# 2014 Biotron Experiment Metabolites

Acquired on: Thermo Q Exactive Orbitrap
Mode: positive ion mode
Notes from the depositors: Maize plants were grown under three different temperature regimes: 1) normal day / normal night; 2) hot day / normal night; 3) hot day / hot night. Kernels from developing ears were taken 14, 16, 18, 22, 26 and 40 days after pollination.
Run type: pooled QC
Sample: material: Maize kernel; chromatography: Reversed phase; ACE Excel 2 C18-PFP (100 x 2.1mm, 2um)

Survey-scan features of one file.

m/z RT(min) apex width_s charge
407.2776 15.41 9.7e4 5 1
89.5069 15.41 3.1e5 4 -
475.3436 15.42 2.0e5 15 -
90.5070 15.42 8.2e4 4 -
281.2658 15.42 1.7e5 15 -
83.0690 15.43 2.1e5 7 -
86.0968 15.43 1.1e5 5 -
355.2827 15.44 3.8e5 5 1
263.2363 15.44 1.7e5 5 1
815.6338 15.44 1.3e5 135 -
83.0447 15.44 1.2e5 12 -
83.0403 15.44 2.1e5 6 -
497.3252 15.44 1.2e5 15 -
337.2723 15.45 9.9e4 6 1
84.0579 15.45 3.8e5 141 -
83.0525 15.45 1.8e5 3 -
84.0447 15.45 1.3e5 28 -
101.0601 15.45 7.8e4 4 -
98.9844 15.47 1.2e5 8 -
98.5122 15.49 3.9e5 10 -
406.7475 15.49 1.2e5 75 -
89.5069 15.52 3.3e5 5 -
83.0691 15.53 1.8e5 5 -
83.0520 15.53 1.3e5 1 -
83.0805 15.54 2.1e5 6 -
274.1583 15.56 1.4e5 5 -
83.0527 15.56 1.9e5 2 -
83.0765 15.56 1.1e5 6 -
90.5070 15.58 8.0e4 7 -
98.9843 15.59 9.8e4 3 -
132.0349 15.59 7.9e4 7 -
83.0691 15.60 2.1e5 4 -
785.5859 15.60 7.5e5 156 -
352.3190 15.61 2.2e5 5 1
83.0508 15.61 1.2e5 2 -
279.2308 15.62 1.9e5 5 1
86.0967 15.62 1.1e5 2 -
90.5069 15.62 8.4e4 6 -
374.3009 15.63 9.3e4 6 1
83.0804 15.64 2.0e5 4 -
